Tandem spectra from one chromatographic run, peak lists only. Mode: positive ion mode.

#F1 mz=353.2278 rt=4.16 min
MEDIUM (10-30%): 109.065 131.089 165.095 165.123 181.129 184.140 207.093 209.115 253.173 255.145 279.128 301.152 351.211 | VERY STRONG (70-100%): 353.229

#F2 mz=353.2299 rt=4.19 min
MEDIUM (10-30%): 91.056 143.090 149.098 165.097 169.100 181.108 209.153 225.117 234.039 275.136 301.135 317.171 351.214 | VERY STRONG (70-100%): 353.230

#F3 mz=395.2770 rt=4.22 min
STRONG (30-70%): 155.107 177.055 183.175 207.126 211.135 343.262 350.237 361.240 377.265 379.243 379.268 393.235 | VERY STRONG (70-100%): 175.037 395.281

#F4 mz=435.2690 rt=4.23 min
WEAK (0-10%): 207.099 208.072 209.084 216.207 235.116 317.068 389.198 | MEDIUM (10-30%): 239.143 317.313 373.202 417.261 433.221 433.267 | VERY STRONG (70-100%): 435.271

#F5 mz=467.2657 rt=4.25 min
STRONG (30-70%): 99.044 100.046 167.108 173.094 193.081 193.121 195.117 212.133 252.170 293.140 314.146 431.274 | VERY STRONG (70-100%): 449.275 465.244

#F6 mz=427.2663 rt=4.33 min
MEDIUM (10-30%): 82.957 134.097 143.116 181.129 191.033 207.061 239.198 275.123 325.140 377.264 395.274 | STRONG (30-70%): 207.142 411.236 | VERY STRONG (70-100%): 425.217

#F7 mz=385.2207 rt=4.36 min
STRONG (30-70%): 81.058 109.064 125.102 136.085 141.092 145.107 165.095 166.045 179.106 193.123 236.091 249.102 368.221 | VERY STRONG (70-100%): 385.225

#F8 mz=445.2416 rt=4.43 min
STRONG (30-70%): 121.099 155.112 171.097 183.106 240.126 257.146 265.151 393.259 403.276 425.260 426.238 | VERY STRONG (70-100%): 245.137 402.274 427.233

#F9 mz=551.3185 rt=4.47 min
STRONG (30-70%): 113.058 155.127 165.087 184.074 251.119 291.091 292.159 345.194 383.221 533.275 533.323 535.329 549.338 | VERY STRONG (70-100%): 549.303

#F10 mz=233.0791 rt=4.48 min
MEDIUM (10-30%): 93.072 109.060 133.069 158.058 197.150 198.155 199.163 201.124 205.163 217.107 | VERY STRONG (70-100%): 233.082

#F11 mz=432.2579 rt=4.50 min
STRONG (30-70%): 121.095 | VERY STRONG (70-100%): 85.067 155.110 157.120 163.113 179.111 209.116 227.123 231.151 237.062 241.129 293.181 377.272 430.299

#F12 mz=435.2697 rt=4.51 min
WEAK (0-10%): 91.054 123.082 143.068 153.092 165.090 213.134 227.131 245.140 293.174 415.782 417.263 | MEDIUM (10-30%): 433.223 433.255 | VERY STRONG (70-100%): 435.271

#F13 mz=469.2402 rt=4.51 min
MEDIUM (10-30%): 108.089 132.108 180.069 225.078 245.142 267.179 275.166 337.149 431.238 451.246 466.280 | STRONG (30-70%): 467.229 467.253 | VERY STRONG (70-100%): 469.240

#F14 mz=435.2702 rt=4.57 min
WEAK (0-10%): 133.098 151.071 152.040 167.143 219.097 392.113 415.256 416.245 423.820 | MEDIUM (10-30%): 125.094 399.233 433.221 433.255 | VERY STRONG (70-100%): 435.269

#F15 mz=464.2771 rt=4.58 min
MEDIUM (10-30%): 136.083 | STRONG (30-70%): 149.024 192.066 193.085 227.127 237.077 241.145 289.164 341.080 427.278 428.284 | VERY STRONG (70-100%): 149.060 245.140 429.251

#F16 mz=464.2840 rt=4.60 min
STRONG (30-70%): 135.114 141.058 149.100 155.103 191.138 205.175 212.119 235.064 328.120 441.244 445.292 448.270 | VERY STRONG (70-100%): 99.044 429.245

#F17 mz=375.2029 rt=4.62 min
MEDIUM (10-30%): 135.087 158.128 180.139 191.108 247.129 270.964 271.243 280.124 314.185 337.187 339.241 350.163 356.279 | VERY STRONG (70-100%): 113.060

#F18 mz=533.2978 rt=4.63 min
STRONG (30-70%): 95.085 142.125 143.103 225.115 267.103 267.168 286.038 295.197 349.199 362.271 383.124 515.295 517.312 | VERY STRONG (70-100%): 518.325

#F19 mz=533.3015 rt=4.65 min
STRONG (30-70%): 118.085 141.093 183.080 188.115 240.901 294.157 301.128 405.769 480.207 515.297 518.319 531.297 | VERY STRONG (70-100%): 184.075 533.304

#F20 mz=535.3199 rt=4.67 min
MEDIUM (10-30%): 121.068 164.108 293.126 415.238 461.254 469.250 477.281 | STRONG (30-70%): 184.072 191.104 335.186 419.235 518.314 533.304 | VERY STRONG (70-100%): 535.321

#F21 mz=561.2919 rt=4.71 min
STRONG (30-70%): 167.109 175.096 213.103 279.128 373.186 383.208 397.215 447.270 501.288 525.286 543.287 544.284 559.323 | VERY STRONG (70-100%): 227.128

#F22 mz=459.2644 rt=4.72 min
MEDIUM (10-30%): 109.063 207.136 211.153 225.114 245.139 271.150 424.238 442.257 443.210 457.300 | STRONG (30-70%): 227.130 423.240 441.246 | VERY STRONG (70-100%): 253.141

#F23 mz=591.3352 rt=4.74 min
STRONG (30-70%): 141.090 225.114 227.128 318.154 369.229 373.228 379.207 417.237 431.229 554.329 589.332 591.338 | VERY STRONG (70-100%): 245.138 573.333

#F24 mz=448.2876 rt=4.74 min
STRONG (30-70%): 133.065 153.089 157.078 177.089 227.128 259.153 275.157 280.120 287.174 349.246 429.273 | VERY STRONG (70-100%): 189.108 245.136 413.258

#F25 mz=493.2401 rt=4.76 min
MEDIUM (10-30%): 115.117 120.974 121.121 224.135 227.131 246.144 249.119 264.151 277.191 336.159 365.197 491.260 491.360 | VERY STRONG (70-100%): 493.239

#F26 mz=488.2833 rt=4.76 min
MEDIUM (10-30%): 97.063 125.063 173.097 184.022 285.132 454.243 | STRONG (30-70%): 139.078 245.139 283.156 289.175 451.270 453.247 454.270 | VERY STRONG (70-100%): 227.128

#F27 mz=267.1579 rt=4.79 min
STRONG (30-70%): 82.071 93.003 109.100 117.072 137.107 249.179 | VERY STRONG (70-100%): 93.070 125.096 149.095 223.164 229.075 249.151 250.156 257.098

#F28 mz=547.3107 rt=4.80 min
STRONG (30-70%): 199.101 227.127 246.144 355.216 371.258 415.233 511.298 513.304 545.278 | VERY STRONG (70-100%): 125.095 189.111 245.135 529.301 547.307

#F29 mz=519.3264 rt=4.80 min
MEDIUM (10-30%): 155.072 224.105 231.130 259.165 301.102 319.151 327.121 398.170 415.250 419.238 461.274 513.725 517.310 | VERY STRONG (70-100%): 519.329

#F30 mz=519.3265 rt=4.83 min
MEDIUM (10-30%): 153.090 227.134 244.095 270.139 291.199 300.130 361.185 367.228 387.654 396.221 499.333 503.327 517.312 | VERY STRONG (70-100%): 519.329

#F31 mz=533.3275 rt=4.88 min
STRONG (30-70%): 184.070 194.123 227.130 235.092 245.139 246.140 265.143 345.226 387.237 388.246 515.310 517.275 531.307 | VERY STRONG (70-100%): 373.220

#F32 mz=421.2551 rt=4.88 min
MEDIUM (10-30%): 99.044 143.073 198.108 201.107 229.145 230.150 251.119 261.107 265.141 404.202 419.206 | STRONG (30-70%): 401.235 419.241 | VERY STRONG (70-100%): 421.258

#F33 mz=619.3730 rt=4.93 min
MEDIUM (10-30%): 125.094 171.099 189.113 199.121 215.131 269.098 305.172 351.180 393.233 435.251 540.192 | STRONG (30-70%): 245.141 599.340 | VERY STRONG (70-100%): 617.365

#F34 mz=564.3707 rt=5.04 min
MEDIUM (10-30%): 171.103 227.130 531.346 | STRONG (30-70%): 99.044 189.112 363.213 369.233 447.274 547.349 561.339 562.343 564.365 | VERY STRONG (70-100%): 387.238 529.340

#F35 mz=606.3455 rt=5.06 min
STRONG (30-70%): 189.113 221.122 227.128 245.140 383.210 397.222 402.221 415.232 603.379 604.370 606.338 | VERY STRONG (70-100%): 401.217 553.308 571.312

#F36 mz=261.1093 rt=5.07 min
MEDIUM (10-30%): 95.052 95.085 119.083 151.097 169.062 219.137 225.156 227.169 243.067 248.132 | STRONG (30-70%): 209.165 210.139 233.069 | VERY STRONG (70-100%): 261.108

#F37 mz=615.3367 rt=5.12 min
STRONG (30-70%): 183.101 209.121 227.059 228.142 355.214 397.222 413.211 443.257 495.291 583.310 599.345 | VERY STRONG (70-100%): 227.127 597.320 613.309

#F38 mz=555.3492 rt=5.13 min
MEDIUM (10-30%): 125.095 155.102 193.117 255.211 303.150 311.215 355.215 399.239 521.349 | STRONG (30-70%): 143.105 227.127 231.125 553.294 | VERY STRONG (70-100%): 555.347

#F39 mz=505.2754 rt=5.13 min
MEDIUM (10-30%): 123.115 143.109 194.118 203.126 247.956 251.143 290.191 320.196 389.228 441.219 454.231 | STRONG (30-70%): 317.173 503.296 | VERY STRONG (70-100%): 505.274

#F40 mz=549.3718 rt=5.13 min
MEDIUM (10-30%): 150.101 181.123 193.121 227.127 305.171 320.164 341.228 403.229 430.285 431.282 533.313 546.344 | STRONG (30-70%): 547.365 | VERY STRONG (70-100%): 549.373

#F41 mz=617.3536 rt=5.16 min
STRONG (30-70%): 158.113 227.128 277.177 319.220 321.168 411.236 427.238 429.247 430.243 600.341 615.354 | VERY STRONG (70-100%): 189.112 581.326 599.345

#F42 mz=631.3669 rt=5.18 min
STRONG (30-70%): 190.114 213.111 267.166 425.255 435.253 453.225 453.257 471.254 595.347 596.348 613.363 615.360 631.365 | VERY STRONG (70-100%): 227.127

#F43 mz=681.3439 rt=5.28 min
MEDIUM (10-30%): 96.091 109.062 184.071 227.130 311.188 326.160 371.349 495.287 606.410 678.406 679.360 679.455 | STRONG (30-70%): 679.399 | VERY STRONG (70-100%): 681.344

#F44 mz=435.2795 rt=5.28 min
MEDIUM (10-30%): 124.085 201.067 213.172 255.141 325.161 335.176 362.651 415.280 425.716 | STRONG (30-70%): 127.109 173.130 229.108 417.272 | VERY STRONG (70-100%): 433.257

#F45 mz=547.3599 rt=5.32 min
MEDIUM (10-30%): 85.025 123.040 183.139 189.095 201.121 229.139 232.206 273.105 279.156 355.219 392.216 511.299 545.346 | VERY STRONG (70-100%): 547.362

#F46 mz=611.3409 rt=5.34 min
MEDIUM (10-30%): 107.087 179.106 191.103 227.130 297.174 419.213 423.238 427.244 597.331 608.351 | STRONG (30-70%): 143.112 595.334 609.322 | VERY STRONG (70-100%): 611.340

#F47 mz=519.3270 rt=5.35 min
MEDIUM (10-30%): 107.042 143.087 165.092 250.166 279.194 291.197 341.239 387.247 419.237 451.206 498.226 517.313 | STRONG (30-70%): 517.279 | VERY STRONG (70-100%): 519.328

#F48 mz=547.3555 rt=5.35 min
MEDIUM (10-30%): 147.115 155.110 173.115 197.041 199.152 277.178 283.155 | STRONG (30-70%): 107.085 213.110 227.129 337.102 545.269 545.340 | VERY STRONG (70-100%): 547.355

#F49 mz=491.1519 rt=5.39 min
WEAK (0-10%): 160.990 179.002 215.021 249.044 267.054 273.077 285.063 371.079 389.091 | MEDIUM (10-30%): 105.034 149.061 335.101 475.108 | VERY STRONG (70-100%): 334.098

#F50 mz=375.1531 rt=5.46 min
MEDIUM (10-30%): 106.041 150.064 161.132 167.115 175.117 183.139 218.153 229.175 239.146 278.220 315.126 329.214 359.151 | VERY STRONG (70-100%): 149.059

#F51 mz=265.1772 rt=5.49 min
STRONG (30-70%): 107.050 107.083 135.079 151.110 153.132 191.110 201.169 203.131 218.147 229.181 247.171 247.218 | VERY STRONG (70-100%): 95.087 265.175

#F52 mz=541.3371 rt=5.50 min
STRONG (30-70%): 125.060 143.106 147.079 354.226 369.229 399.180 399.237 507.321 521.347 523.331 523.382 | VERY STRONG (70-100%): 227.127 524.363 541.340

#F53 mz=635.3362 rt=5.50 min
WEAK (0-10%): 99.038 119.082 121.101 151.110 229.142 377.674 393.226 432.014 494.379 598.341 633.398 | MEDIUM (10-30%): 337.105 338.106 | VERY STRONG (70-100%): 635.343

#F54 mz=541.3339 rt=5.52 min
STRONG (30-70%): 125.098 143.105 189.115 191.178 249.161 277.214 301.228 370.226 379.238 381.229 492.304 | VERY STRONG (70-100%): 227.128 399.235 541.336

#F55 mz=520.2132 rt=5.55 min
MEDIUM (10-30%): 105.032 106.047 135.081 143.105 149.085 150.065 193.091 193.094 360.271 517.310 518.275 520.213 | STRONG (30-70%): 293.104 | VERY STRONG (70-100%): 149.060

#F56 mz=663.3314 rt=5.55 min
WEAK (0-10%): 149.058 149.134 229.144 280.133 417.230 437.204 661.299 661.462 | MEDIUM (10-30%): 249.107 337.099 438.217 475.234 661.361 | VERY STRONG (70-100%): 663.332

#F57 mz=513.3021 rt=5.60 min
MEDIUM (10-30%): 91.052 141.098 143.080 149.088 183.064 211.104 213.114 | STRONG (30-70%): 99.080 457.385 467.263 468.263 495.328 511.341 | VERY STRONG (70-100%): 513.303

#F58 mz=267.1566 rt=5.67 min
MEDIUM (10-30%): 83.048 109.098 141.119 169.834 205.126 224.207 233.153 249.174 249.237 | STRONG (30-70%): 99.080 100.081 141.092 251.201 | VERY STRONG (70-100%): 267.158

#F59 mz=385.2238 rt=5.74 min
MEDIUM (10-30%): 88.987 133.085 151.040 155.184 167.105 195.134 211.102 243.234 249.181 261.048 306.280 367.137 | STRONG (30-70%): 151.100 | VERY STRONG (70-100%): 305.271

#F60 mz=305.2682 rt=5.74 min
STRONG (30-70%): 85.064 91.052 93.061 187.153 207.165 219.213 | VERY STRONG (70-100%): 135.082 151.092 193.120 212.247 213.167 236.128 257.080 272.142

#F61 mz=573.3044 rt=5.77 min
MEDIUM (10-30%): 123.044 123.095 250.150 305.220 343.211 472.263 529.333 552.284 | STRONG (30-70%): 157.085 227.127 314.278 555.286 571.342 | VERY STRONG (70-100%): 313.275

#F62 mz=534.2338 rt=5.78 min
MEDIUM (10-30%): 105.033 107.091 124.082 143.063 150.066 179.105 185.090 224.158 271.242 352.145 | STRONG (30-70%): 307.118 363.286 | VERY STRONG (70-100%): 149.057 193.085

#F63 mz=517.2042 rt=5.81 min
MEDIUM (10-30%): 133.102 135.118 186.107 220.136 249.135 285.238 311.222 355.198 372.220 403.711 | STRONG (30-70%): 189.110 307.116 515.300 | VERY STRONG (70-100%): 149.061

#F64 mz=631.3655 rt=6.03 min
STRONG (30-70%): 107.083 131.077 217.144 227.126 228.135 249.187 337.104 366.133 397.218 443.264 595.397 614.365 | VERY STRONG (70-100%): 365.136 415.233

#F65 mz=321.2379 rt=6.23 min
MEDIUM (10-30%): 97.101 135.109 167.078 181.112 195.028 205.128 214.979 247.144 268.105 286.239 299.120 319.184 319.216 | VERY STRONG (70-100%): 321.240

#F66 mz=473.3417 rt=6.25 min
MEDIUM (10-30%): 87.042 117.090 121.069 133.074 133.095 202.128 207.176 219.104 279.168 284.128 309.248 377.268 437.233 | VERY STRONG (70-100%): 473.345

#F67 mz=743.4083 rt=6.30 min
WEAK (0-10%): 171.104 227.125 245.135 261.031 327.137 385.202 415.231 460.242 535.337 741.417 | MEDIUM (10-30%): 384.206 483.367 484.369 | VERY STRONG (70-100%): 383.203

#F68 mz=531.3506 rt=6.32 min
STRONG (30-70%): 93.072 177.110 209.116 211.182 227.126 245.138 343.245 369.223 387.251 451.361 497.331 514.343 | VERY STRONG (70-100%): 529.312 531.354

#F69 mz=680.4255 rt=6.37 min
MEDIUM (10-30%): 155.152 177.129 211.130 244.138 291.172 309.227 677.411 | STRONG (30-70%): 294.690 365.135 600.417 600.468 601.464 680.425 | VERY STRONG (70-100%): 583.444

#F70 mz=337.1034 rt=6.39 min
MEDIUM (10-30%): 115.115 175.104 185.047 203.140 235.238 243.787 279.247 291.202 291.208 293.253 319.289 335.207 335.251 | VERY STRONG (70-100%): 337.104

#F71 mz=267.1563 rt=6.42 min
MEDIUM (10-30%): 96.909 109.099 110.101 149.088 182.168 205.115 208.103 212.148 221.194 239.158 245.116 249.160 | STRONG (30-70%): 123.119 | VERY STRONG (70-100%): 267.156

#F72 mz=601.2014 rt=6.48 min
WEAK (0-10%): 149.058 171.084 171.110 233.077 261.118 279.260 377.274 400.250 441.276 479.040 555.413 585.365 | MEDIUM (10-30%): 381.092 | VERY STRONG (70-100%): 601.202

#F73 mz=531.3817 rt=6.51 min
WEAK (0-10%): 113.130 178.118 183.212 201.112 233.073 281.190 363.262 377.213 397.252 469.349 497.345 | MEDIUM (10-30%): 89.058 529.361 | VERY STRONG (70-100%): 531.385

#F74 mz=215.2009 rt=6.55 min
MEDIUM (10-30%): 81.069 93.063 96.090 101.059 102.064 109.102 135.102 137.124 171.139 177.197 | VERY STRONG (70-100%): 215.201

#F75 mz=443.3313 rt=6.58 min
WEAK (0-10%): 90.056 115.077 125.058 133.068 133.085 167.968 176.149 181.129 199.124 283.261 343.711 434.513 441.321 | VERY STRONG (70-100%): 443.333

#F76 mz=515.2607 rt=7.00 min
WEAK (0-10%): 125.096 153.092 175.051 233.153 239.158 245.129 305.226 397.757 399.271 465.230 513.147 | MEDIUM (10-30%): 395.310 513.357 | VERY STRONG (70-100%): 515.262

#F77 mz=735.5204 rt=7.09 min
WEAK (0-10%): 115.115 184.073 246.128 249.191 274.142 297.180 321.233 428.317 455.275 634.462 732.509 732.572 733.466 | VERY STRONG (70-100%): 735.521

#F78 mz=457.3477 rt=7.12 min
WEAK (0-10%): 140.087 141.162 156.086 158.960 163.107 165.089 201.080 281.194 287.159 397.193 440.394 443.308 | MEDIUM (10-30%): 133.086 | VERY STRONG (70-100%): 457.350

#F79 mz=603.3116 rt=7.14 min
WEAK (0-10%): 151.100 263.130 329.300 365.134 443.245 499.337 523.354 526.468 529.460 601.374 601.465 | MEDIUM (10-30%): 261.114 483.366 | VERY STRONG (70-100%): 603.313

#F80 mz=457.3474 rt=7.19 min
WEAK (0-10%): 141.169 251.136 286.283 | MEDIUM (10-30%): 110.107 125.094 131.080 137.131 144.077 193.920 215.142 302.075 327.291 379.173 | VERY STRONG (70-100%): 457.349

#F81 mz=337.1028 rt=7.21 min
WEAK (0-10%): 291.186 311.188 335.166 | MEDIUM (10-30%): 91.035 256.068 321.284 335.213 | VERY STRONG (70-100%): 337.104

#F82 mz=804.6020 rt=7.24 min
MEDIUM (10-30%): 179.130 269.713 302.145 429.298 801.532 | STRONG (30-70%): 133.085 173.153 203.168 365.110 505.266 721.506 722.524 801.484 | VERY STRONG (70-100%): 804.604

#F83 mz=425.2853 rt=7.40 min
WEAK (0-10%): 89.060 101.070 175.135 179.111 195.122 199.028 213.039 228.064 235.045 279.207 308.250 324.319 | MEDIUM (10-30%): 223.206 | VERY STRONG (70-100%): 425.287

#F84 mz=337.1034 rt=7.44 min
WEAK (0-10%): 171.002 237.179 297.030 298.123 335.233 | MEDIUM (10-30%): 83.086 191.176 223.120 227.085 | VERY STRONG (70-100%): 337.106

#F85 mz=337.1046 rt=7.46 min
WEAK (0-10%): 247.239 | MEDIUM (10-30%): 151.091 192.097 199.096 201.899 237.163 295.166 321.241 335.182 335.219 335.254 | VERY STRONG (70-100%): 337.107

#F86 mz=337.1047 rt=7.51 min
WEAK (0-10%): 299.041 | MEDIUM (10-30%): 98.860 153.063 196.117 289.259 335.181 335.249 | VERY STRONG (70-100%): 337.105

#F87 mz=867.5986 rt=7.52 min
WEAK (0-10%): 177.115 265.130 278.187 349.875 475.318 643.501 671.359 752.421 808.527 863.495 864.661 | MEDIUM (10-30%): 485.260 863.657 | VERY STRONG (70-100%): 867.602

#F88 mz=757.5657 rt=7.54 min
MEDIUM (10-30%): 99.117 113.126 176.115 255.269 285.179 293.181 355.057 485.295 533.281 | STRONG (30-70%): 133.086 177.113 184.071 221.136 | VERY STRONG (70-100%): 757.557

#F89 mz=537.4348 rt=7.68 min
MEDIUM (10-30%): 87.042 133.083 134.091 185.060 211.240 255.275 327.195 343.320 353.160 461.281 497.203 517.210 | STRONG (30-70%): 535.351 | VERY STRONG (70-100%): 537.431

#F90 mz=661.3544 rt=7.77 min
WEAK (0-10%): 213.046 213.117 227.129 228.148 233.166 235.186 237.093 542.407 543.335 582.463 659.416 659.427 | MEDIUM (10-30%): 541.405 | VERY STRONG (70-100%): 661.357

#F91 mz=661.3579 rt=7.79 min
WEAK (0-10%): 87.055 133.075 175.132 202.167 221.842 228.114 243.122 267.125 345.060 581.396 581.457 | MEDIUM (10-30%): 541.409 542.406 | VERY STRONG (70-100%): 661.354

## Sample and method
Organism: Homo sapiens
MS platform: maXis
Sample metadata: method: reverse phase C18, positive ESI, Maxis Impact II; clinical group: healthy; time: Week 12; material: skin swab, upper back
Dataset: Lululemon clothes study
